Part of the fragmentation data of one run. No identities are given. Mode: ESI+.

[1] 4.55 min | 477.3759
#1 134.928 252
#2 135.122 285
#3 153.985 193
#4 161.873 231
#5 162.944 263
#6 175.051 242
#7 200.112 301
#8 203.179 226
#9 250.176 999
#10 251.122 204
#11 251.177 295
#12 260.959 285
#13 298.166 301
#14 316.390 317
#15 328.227 236
#16 350.849 183
#17 372.893 177
#18 475.296 247

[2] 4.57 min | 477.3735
#1 143.992 115
#2 201.068 129
#3 204.888 136
#4 250.175 999
#5 251.183 310
#6 252.195 115
#7 257.038 157
#8 258.928 150
#9 285.922 230
#10 290.864 146
#11 314.171 118
#12 336.862 118
#13 390.853 143
#14 390.927 136
#15 395.446 178
#16 409.050 157
#17 414.149 136
#18 475.283 143

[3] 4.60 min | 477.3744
#1 156.996 137
#2 172.917 98
#3 173.095 131
#4 201.156 110
#5 224.903 101
#6 236.937 107
#7 241.279 86
#8 250.176 999
#9 251.131 104
#10 251.173 125
#11 252.116 83
#12 295.191 137
#13 305.953 128
#14 311.145 155
#15 314.175 119
#16 419.020 86
#17 444.228 83
#18 475.333 95

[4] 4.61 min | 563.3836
#1 141.886 833
#2 175.918 648
#3 196.949 777
#4 221.096 759
#5 267.097 907
#6 271.142 666
#7 279.015 666
#8 315.880 666
#9 337.095 684
#10 341.237 833
#11 347.142 722
#12 355.201 740
#13 399.135 833
#14 400.003 999
#15 405.911 833
#16 408.422 944
#17 452.805 851
#18 547.028 740

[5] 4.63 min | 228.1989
#1 58.084 362
#2 95.087 433
#3 105.942 442
#4 115.006 327
#5 116.972 345
#6 117.072 442
#7 122.968 336
#8 125.101 999
#9 128.065 310
#10 149.129 416
#11 156.081 380
#12 157.085 433
#13 168.966 362
#14 170.086 336
#15 171.105 752
#16 183.999 495
#17 184.962 389
#18 226.251 327

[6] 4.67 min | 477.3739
#1 57.919 99
#2 119.981 188
#3 143.086 115
#4 170.996 147
#5 185.057 121
#6 215.041 134
#7 230.894 118
#8 242.883 140
#9 243.973 182
#10 250.176 999
#11 251.125 150
#12 251.182 297
#13 252.183 150
#14 254.114 105
#15 302.108 137
#16 350.964 156
#17 351.901 166
#18 429.271 112

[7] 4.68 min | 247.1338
#1 126.969 999
#2 136.089 949
#3 158.100 799
#4 169.065 824
#5 178.071 774
#6 242.099 774

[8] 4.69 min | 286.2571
#1 115.058 101
#2 117.070 109
#3 128.062 87
#4 129.071 117
#5 131.087 999
#6 141.070 183
#7 143.082 167
#8 153.061 105
#9 157.100 113
#10 159.129 93
#11 161.135 93
#12 171.116 93
#13 173.134 433
#14 174.134 171
#15 185.130 128
#16 218.173 86
#17 227.183 86
#18 247.126 86

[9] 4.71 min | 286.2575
#1 64.987 211
#2 109.070 298
#3 124.088 245
#4 129.073 307
#5 131.087 567
#6 133.101 202
#7 141.072 269
#8 145.104 442
#9 172.870 202
#10 173.132 999
#11 175.143 274
#12 183.118 235
#13 185.134 360
#14 186.141 283
#15 187.146 235
#16 199.151 235
#17 225.148 240
#18 237.096 221

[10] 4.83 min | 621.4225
#1 200.947 88
#2 285.337 58
#3 334.889 80
#4 353.075 115
#5 366.148 63
#6 369.014 69
#7 375.912 112
#8 389.925 126
#9 488.693 47
#10 519.760 102
#11 521.499 93
#12 522.249 80
#13 530.001 102
#14 567.148 60
#15 613.426 41
#16 613.505 102
#17 619.390 69
#18 621.415 999

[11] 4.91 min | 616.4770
#1 117.090 632
#2 133.982 591
#3 164.117 816
#4 194.039 816
#5 219.185 816
#6 257.137 795
#7 292.918 897
#8 295.841 591
#9 302.880 652
#10 305.142 673
#11 319.901 571
#12 330.026 795
#13 337.845 979
#14 370.874 571
#15 410.206 632
#16 508.105 754
#17 512.782 999
#18 534.390 632

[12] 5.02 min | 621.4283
#1 180.143 345
#2 186.131 421
#3 271.159 323
#4 297.160 330
#5 315.110 578
#6 338.911 376
#7 339.211 368
#8 357.140 345
#9 399.983 330
#10 431.505 330
#11 454.047 338
#12 454.794 345
#13 521.376 323
#14 528.901 451
#15 561.370 345
#16 567.295 353
#17 587.510 428
#18 619.400 999

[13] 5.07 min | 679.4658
#1 109.857 155
#2 121.102 166
#3 273.162 144
#4 321.987 199
#5 359.159 122
#6 422.216 155
#7 423.968 118
#8 425.211 122
#9 426.390 184
#10 439.184 125
#11 458.912 122
#12 505.014 133
#13 505.130 170
#14 521.935 133
#15 542.996 140
#16 554.999 129
#17 567.399 147
#18 679.457 999

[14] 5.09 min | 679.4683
#1 113.064 62
#2 116.976 77
#3 183.024 66
#4 262.060 75
#5 273.155 65
#6 289.833 44
#7 296.324 59
#8 300.826 52
#9 355.273 52
#10 432.767 62
#11 492.701 70
#12 501.108 55
#13 502.236 61
#14 517.792 51
#15 520.799 52
#16 551.339 52
#17 653.352 50
#18 679.460 999

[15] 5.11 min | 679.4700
#1 174.102 22
#2 259.078 18
#3 309.077 19
#4 348.947 18
#5 377.736 20
#6 391.274 18
#7 436.377 19
#8 438.842 18
#9 440.277 21
#10 456.890 18
#11 464.875 20
#12 476.843 19
#13 499.737 21
#14 505.345 19
#15 510.297 20
#16 528.160 20
#17 669.090 25
#18 679.462 999

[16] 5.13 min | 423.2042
#1 145.096 612
#2 156.978 775
#3 182.072 754
#4 192.015 714
#5 198.884 816
#6 207.107 754
#7 221.152 714
#8 251.150 734
#9 280.994 714
#10 282.885 917
#11 285.882 632
#12 285.960 816
#13 295.940 612
#14 316.114 999
#15 320.810 734
#16 345.157 428
#17 370.798 571
#18 404.158 795

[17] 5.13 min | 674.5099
#1 117.090 856
#2 132.979 820
#3 155.975 856
#4 336.939 696
#5 356.881 660
#6 383.000 660
#7 423.002 660
#8 425.918 589
#9 456.805 660
#10 457.915 606
#11 487.365 785
#12 505.372 624
#13 516.195 999
#14 521.763 803
#15 536.938 606
#16 543.975 589
#17 603.421 624
#18 671.940 928

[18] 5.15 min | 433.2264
#1 84.065 550
#2 123.084 633
#3 133.065 683
#4 209.037 999
#5 212.075 566
#6 215.036 799
#7 223.161 599
#8 250.123 583
#9 259.887 916
#10 291.133 783
#11 292.724 849
#12 305.108 766
#13 325.081 633
#14 335.859 633
#15 351.226 583
#16 415.224 666
#17 416.210 633
#18 428.753 733

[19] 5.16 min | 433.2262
#1 76.940 155
#2 133.064 132
#3 161.100 114
#4 168.049 127
#5 193.932 107
#6 195.937 114
#7 209.005 109
#8 251.084 117
#9 276.829 104
#10 287.129 109
#11 291.078 109
#12 318.845 117
#13 332.036 109
#14 342.920 117
#15 345.176 109
#16 376.225 114
#17 416.194 158
#18 433.220 999

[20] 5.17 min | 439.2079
#1 137.131 463
#2 151.095 515
#3 153.058 400
#4 169.042 442
#5 211.082 410
#6 237.850 379
#7 274.120 421
#8 297.192 557
#9 303.119 768
#10 305.880 463
#11 322.902 389
#12 327.176 589
#13 327.363 547
#14 344.999 431
#15 436.219 421
#16 436.926 452
#17 437.191 999
#18 437.263 400

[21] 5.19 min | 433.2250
#1 104.965 579
#2 107.086 976
#3 113.064 522
#4 119.085 999
#5 120.095 693
#6 133.064 534
#7 135.080 908
#8 136.075 488
#9 157.066 613
#10 206.115 454
#11 209.941 488
#12 235.945 624
#13 243.032 477
#14 243.122 511
#15 258.147 477
#16 365.962 556
#17 416.202 647
#18 433.219 772

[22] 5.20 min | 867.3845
#1 121.837 43
#2 199.792 56
#3 360.020 42
#4 417.128 43
#5 434.807 44
#6 437.184 78
#7 448.674 57
#8 452.895 46
#9 453.164 999
#10 454.171 457
#11 454.354 43
#12 455.028 48
#13 455.169 240
#14 457.180 44
#15 547.025 46
#16 606.819 45
#17 641.125 57
#18 663.419 53

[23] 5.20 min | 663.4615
#1 123.119 114
#2 249.158 162
#3 250.180 157
#4 260.118 104
#5 300.974 104
#6 327.079 112
#7 330.308 162
#8 383.143 112
#9 393.151 135
#10 398.309 112
#11 437.194 999
#12 438.200 330
#13 439.201 101
#14 459.433 117
#15 496.260 205
#16 516.168 101
#17 551.324 194
#18 572.775 106

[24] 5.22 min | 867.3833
#1 52.901 28
#2 129.992 29
#3 210.966 24
#4 273.225 29
#5 289.065 26
#6 316.664 27
#7 380.197 25
#8 390.987 27
#9 393.664 27
#10 420.865 24
#11 437.194 29
#12 438.190 30
#13 451.833 34
#14 452.659 27
#15 453.168 999
#16 454.175 276
#17 455.167 117
#18 830.964 26

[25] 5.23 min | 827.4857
#1 236.074 132
#2 243.135 124
#3 318.977 128
#4 322.127 201
#5 350.004 190
#6 351.838 146
#7 365.228 143
#8 404.222 150
#9 410.313 304
#10 411.348 150
#11 413.660 121
#12 424.051 121
#13 437.194 999
#14 454.159 143
#15 528.866 113
#16 563.170 117
#17 731.052 124
#18 789.185 139

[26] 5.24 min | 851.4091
#1 177.021 67
#2 249.189 52
#3 250.861 51
#4 265.960 65
#5 303.123 63
#6 381.797 57
#7 388.818 52
#8 436.064 52
#9 436.952 55
#10 437.194 999
#11 438.192 357
#12 439.198 126
#13 498.790 54
#14 567.519 52
#15 622.336 60
#16 678.664 53
#17 807.991 129
#18 808.988 71

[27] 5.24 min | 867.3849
#1 197.976 99
#2 218.935 118
#3 279.215 99
#4 329.130 126
#5 364.243 99
#6 366.911 113
#7 408.857 164
#8 430.985 107
#9 431.448 107
#10 437.196 97
#11 438.196 228
#12 453.165 999
#13 453.226 105
#14 454.174 357
#15 455.170 247
#16 494.820 118
#17 536.855 126
#18 759.506 124

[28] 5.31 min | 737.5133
#1 155.062 803
#2 217.104 803
#3 250.180 660
#4 261.197 589
#5 323.826 642
#6 437.178 999
#7 447.191 553
#8 458.831 696
#9 505.828 642
#10 539.273 589
#11 545.099 589
#12 545.155 624
#13 549.849 642
#14 565.746 678
#15 586.729 820
#16 603.362 624
#17 621.919 589
#18 625.074 607

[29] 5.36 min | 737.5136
#1 315.991 549
#2 404.134 577
#3 438.211 999
#4 438.959 619
#5 439.735 549
#6 442.757 633
#7 460.462 745
#8 483.065 535
#9 541.388 577
#10 548.203 577
#11 580.004 774
#12 625.517 605
#13 630.165 549
#14 663.310 703
#15 663.659 647
#16 704.973 802
#17 725.331 662
#18 725.540 718

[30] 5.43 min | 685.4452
#1 69.046 526
#2 173.001 494
#3 231.179 389
#4 261.168 379
#5 305.157 305
#6 337.111 442
#7 408.918 347
#8 416.174 589
#9 416.803 494
#10 420.012 347
#11 437.191 999
#12 438.213 463
#13 439.097 452
#14 459.958 326
#15 467.893 336
#16 475.137 336
#17 483.770 358
#18 597.029 368

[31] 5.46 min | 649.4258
#1 107.967 526
#2 177.111 697
#3 216.916 447
#4 222.878 447
#5 246.114 854
#6 283.109 512
#7 329.202 657
#8 394.916 539
#9 403.038 736
#10 406.907 723
#11 437.191 486
#12 454.994 486
#13 518.884 604
#14 532.956 447
#15 539.061 512
#16 604.420 999
#17 606.457 631
#18 647.429 565

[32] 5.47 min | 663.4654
#1 197.084 310
#2 269.118 325
#3 272.810 409
#4 383.151 303
#5 390.129 318
#6 438.185 605
#7 439.207 560
#8 439.245 310
#9 440.198 333
#10 451.253 310
#11 495.264 999
#12 496.260 318
#13 516.168 295
#14 551.314 469
#15 552.332 409
#16 600.076 288
#17 609.420 379
#18 622.410 363

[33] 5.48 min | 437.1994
#1 50.898 208
#2 133.067 566
#3 151.076 221
#4 200.110 246
#5 207.024 183
#6 209.031 175
#7 220.114 212
#8 225.040 191
#9 241.072 179
#10 289.064 196
#11 306.918 208
#12 318.912 183
#13 319.090 183
#14 325.141 225
#15 325.856 275
#16 353.187 221
#17 371.162 283
#18 437.194 999

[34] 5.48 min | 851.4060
#1 123.119 90
#2 135.885 109
#3 207.982 130
#4 283.330 95
#5 284.736 90
#6 291.965 111
#7 292.962 99
#8 297.947 106
#9 378.928 120
#10 434.350 95
#11 437.192 999
#12 437.292 95
#13 438.190 169
#14 439.155 109
#15 439.203 111
#16 630.725 102
#17 675.965 113
#18 732.602 90

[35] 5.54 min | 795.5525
#1 81.941 749
#2 159.960 615
#3 213.003 730
#4 229.071 865
#5 254.115 961
#6 306.908 672
#7 323.161 826
#8 332.816 711
#9 355.788 999
#10 467.178 615
#11 499.088 730
#12 528.746 922
#13 544.718 845
#14 604.414 711
#15 636.848 903
#16 647.470 634
#17 686.437 769
#18 714.848 884

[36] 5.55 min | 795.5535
#1 118.096 114
#2 245.175 125
#3 290.909 122
#4 299.908 125
#5 384.860 108
#6 408.306 125
#7 437.168 108
#8 465.189 128
#9 552.307 96
#10 557.149 96
#11 558.315 99
#12 562.938 108
#13 563.363 96
#14 565.131 93
#15 579.309 108
#16 730.939 93
#17 751.758 105
#18 795.554 999

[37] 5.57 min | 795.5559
#1 133.979 104
#2 135.000 126
#3 271.028 102
#4 273.158 98
#5 327.215 100
#6 342.784 106
#7 353.213 109
#8 358.846 96
#9 422.298 96
#10 437.217 91
#11 445.832 100
#12 526.620 111
#13 541.119 91
#14 543.692 106
#15 553.018 117
#16 578.726 113
#17 643.646 111
#18 795.548 999

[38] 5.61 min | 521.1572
#1 95.011 519
#2 117.925 579
#3 119.085 619
#4 135.080 859
#5 173.092 999
#6 210.134 539
#7 213.087 529
#8 213.122 470
#9 219.925 589
#10 229.104 480
#11 234.099 549
#12 263.139 789
#13 286.133 889
#14 301.157 649
#15 303.167 599
#16 327.172 549
#17 337.151 529
#18 395.486 500

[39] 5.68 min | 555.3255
#1 49.898 216
#2 112.962 184
#3 178.031 184
#4 233.089 493
#5 240.871 212
#6 270.933 253
#7 274.225 189
#8 274.704 198
#9 289.154 999
#10 290.176 331
#11 291.161 216
#12 323.178 244
#13 361.948 175
#14 399.164 175
#15 443.503 184
#16 449.216 203
#17 463.294 193
#18 509.281 184

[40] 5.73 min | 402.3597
#1 115.058 301
#2 150.084 264
#3 151.070 243
#4 155.077 254
#5 158.930 259
#6 191.960 322
#7 203.063 211
#8 209.057 317
#9 216.050 275
#10 222.872 201
#11 238.062 248
#12 274.935 307
#13 279.079 233
#14 282.139 217
#15 283.103 211
#16 283.262 999
#17 284.260 407
#18 308.912 211

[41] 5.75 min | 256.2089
#1 109.097 185
#2 156.083 549
#3 160.837 165
#4 167.068 125
#5 170.097 385
#6 171.107 779
#7 172.111 999
#8 182.099 135
#9 184.116 260
#10 188.113 245
#11 196.096 110
#12 198.116 260
#13 200.922 190
#14 210.132 185
#15 211.128 110
#16 212.145 255
#17 216.908 180
#18 232.118 180

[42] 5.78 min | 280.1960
#1 108.079 207
#2 110.100 274
#3 111.054 197
#4 142.119 326
#5 146.025 217
#6 149.020 238
#7 150.092 419
#8 152.109 197
#9 178.119 186
#10 182.123 212
#11 194.084 186
#12 195.084 212
#13 208.123 254
#14 218.097 197
#15 224.128 999
#16 247.934 223
#17 250.177 269
#18 252.139 212

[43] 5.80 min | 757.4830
#1 109.102 487
#2 169.081 549
#3 243.116 599
#4 336.815 500
#5 342.884 612
#6 375.230 500
#7 376.403 487
#8 407.189 999
#9 408.165 674
#10 422.978 500
#11 468.957 537
#12 473.450 599
#13 505.158 500
#14 511.607 612
#15 526.762 549
#16 557.117 500
#17 597.783 537
#18 622.679 549

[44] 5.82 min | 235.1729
#1 95.874 121
#2 105.063 116
#3 105.138 116
#4 107.048 274
#5 119.087 196
#6 131.084 247
#7 133.085 128
#8 135.106 121
#9 141.072 121
#10 144.961 141
#11 145.079 113
#12 151.112 111
#13 160.119 116
#14 163.071 123
#15 178.834 131
#16 179.107 999
#17 180.110 214
#18 186.941 121

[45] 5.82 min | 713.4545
#1 183.107 999
#2 214.117 799
#3 242.016 890
#4 243.116 727
#5 259.108 999
#6 329.791 654
#7 335.130 654
#8 349.152 799
#9 391.183 599
#10 403.778 763
#11 407.194 690
#12 523.993 799
#13 601.335 636
#14 601.916 654
#15 606.579 618
#16 644.107 745
#17 682.361 654
#18 710.449 872

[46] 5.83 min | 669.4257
#1 77.926 82
#2 133.090 83
#3 184.097 82
#4 191.929 67
#5 207.030 79
#6 214.120 63
#7 216.102 67
#8 236.912 67
#9 246.951 64
#10 287.146 87
#11 359.216 74
#12 405.143 66
#13 407.185 80
#14 414.272 71
#15 417.368 64
#16 463.281 76
#17 589.911 89
#18 669.419 999

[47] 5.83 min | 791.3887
#1 111.859 238
#2 112.962 380
#3 273.113 272
#4 280.247 306
#5 330.178 238
#6 338.128 299
#7 373.997 387
#8 407.182 999
#9 408.195 775
#10 416.243 353
#11 446.943 306
#12 466.155 258
#13 494.736 326
#14 515.829 258
#15 537.247 320
#16 553.107 272
#17 576.683 258
#18 583.235 292

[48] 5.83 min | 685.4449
#1 156.984 666
#2 213.126 590
#3 294.173 515
#4 302.378 621
#5 345.191 636
#6 347.024 500
#7 353.150 606
#8 372.167 500
#9 384.169 666
#10 407.180 999
#11 408.173 560
#12 435.430 651
#13 440.223 590
#14 544.974 530
#15 569.141 575
#16 586.932 681
#17 613.367 621
#18 636.331 515

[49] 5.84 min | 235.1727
#1 66.043 310
#2 95.050 479
#3 105.075 284
#4 110.060 300
#5 114.125 289
#6 121.067 289
#7 122.077 252
#8 123.048 289
#9 133.103 252
#10 135.045 479
#11 136.932 273
#12 149.063 305
#13 149.091 342
#14 159.123 268
#15 161.970 268
#16 179.108 999
#17 180.106 247
#18 193.081 268

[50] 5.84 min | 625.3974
#1 155.069 69
#2 158.073 60
#3 171.064 53
#4 184.108 52
#5 188.069 82
#6 199.092 79
#7 228.139 65
#8 245.113 64
#9 251.047 54
#10 274.147 54
#11 274.232 50
#12 320.985 82
#13 361.177 65
#14 384.220 53
#15 396.421 73
#16 465.155 60
#17 503.790 60
#18 625.392 999

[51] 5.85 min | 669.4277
#1 165.062 183
#2 191.064 188
#3 200.099 226
#4 215.103 215
#5 289.150 199
#6 327.926 231
#7 384.232 204
#8 407.165 193
#9 411.110 311
#10 436.108 290
#11 450.759 226
#12 553.346 188
#13 582.923 210
#14 592.331 215
#15 607.776 231
#16 634.265 193
#17 648.073 311
#18 669.430 999

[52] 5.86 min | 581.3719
#1 142.057 67
#2 155.068 102
#3 156.951 71
#4 172.070 71
#5 182.080 77
#6 197.078 70
#7 214.115 62
#8 254.096 62
#9 260.863 79
#10 298.129 76
#11 303.202 64
#12 355.127 62
#13 361.949 74
#14 371.162 62
#15 412.952 68
#16 520.046 62
#17 579.302 64
#18 581.367 999

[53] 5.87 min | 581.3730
#1 111.043 82
#2 127.033 82
#3 140.961 90
#4 142.057 98
#5 174.186 92
#6 200.105 92
#7 214.934 111
#8 219.003 88
#9 235.145 109
#10 245.122 107
#11 264.185 86
#12 274.101 84
#13 281.151 129
#14 327.108 98
#15 366.137 96
#16 401.135 82
#17 537.266 82
#18 581.366 999

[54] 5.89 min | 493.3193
#1 159.083 879
#2 171.058 689
#3 199.095 775
#4 200.095 741
#5 204.026 758
#6 220.921 913
#7 227.120 775
#8 236.089 741
#9 243.114 741
#10 277.183 879
#11 280.234 999
#12 337.879 913
#13 358.032 896
#14 381.206 741
#15 381.789 913
#16 433.157 758
#17 446.148 844
#18 491.178 861

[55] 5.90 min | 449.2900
#1 81.916 123
#2 102.085 130
#3 120.153 123
#4 127.039 142
#5 149.132 126
#6 216.047 136
#7 218.126 126
#8 225.970 168
#9 240.973 212
#10 247.054 130
#11 263.037 177
#12 289.881 205
#13 309.038 123
#14 328.895 136
#15 342.007 168
#16 367.246 136
#17 383.159 149
#18 449.284 999

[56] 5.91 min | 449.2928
#1 155.069 270
#2 162.794 239
#3 168.990 203
#4 177.016 234
#5 189.039 213
#6 337.167 224
#7 337.879 187
#8 338.651 229
#9 350.216 208
#10 352.141 213
#11 356.934 255
#12 359.250 234
#13 383.154 203
#14 383.183 182
#15 383.869 245
#16 410.180 359
#17 447.287 182
#18 449.287 999

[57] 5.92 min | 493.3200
#1 102.077 829
#2 147.172 864
#3 163.965 847
#4 167.872 999
#5 181.962 779
#6 220.932 864
#7 243.116 711
#8 245.013 660
#9 264.855 728
#10 280.337 728
#11 304.059 829
#12 316.139 847
#13 323.210 711
#14 369.137 694
#15 385.114 643
#16 401.171 711
#17 405.187 762
#18 450.096 762

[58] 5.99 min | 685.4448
#1 189.116 945
#2 190.913 926
#3 208.878 690
#4 217.066 744
#5 235.023 835
#6 283.176 999
#7 296.821 599
#8 356.907 726
#9 380.965 726
#10 383.159 708
#11 396.052 963
#12 399.180 654
#13 512.831 781
#14 577.361 690
#15 581.899 636
#16 602.707 617
#17 622.743 599
#18 643.086 636

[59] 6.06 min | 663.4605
#1 91.059 110
#2 147.120 195
#3 179.002 100
#4 251.052 121
#5 327.076 474
#6 328.077 236
#7 363.160 210
#8 383.139 700
#9 384.145 255
#10 388.810 111
#11 439.201 839
#12 440.208 297
#13 495.264 999
#14 496.268 412
#15 497.274 121
#16 551.326 421
#17 552.343 108
#18 608.382 102

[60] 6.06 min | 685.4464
#1 132.984 149
#2 184.995 191
#3 262.121 166
#4 348.189 170
#5 373.105 170
#6 375.211 213
#7 399.864 149
#8 400.935 162
#9 408.229 166
#10 426.715 208
#11 474.226 204
#12 487.832 174
#13 505.426 204
#14 556.952 157
#15 560.702 170
#16 637.074 149
#17 677.959 221
#18 683.433 999

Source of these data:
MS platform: maXis
Run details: extract: methanol; dose: 10 µM; run type: standard
Title: NIH Pharmacologically Active Library
Accession: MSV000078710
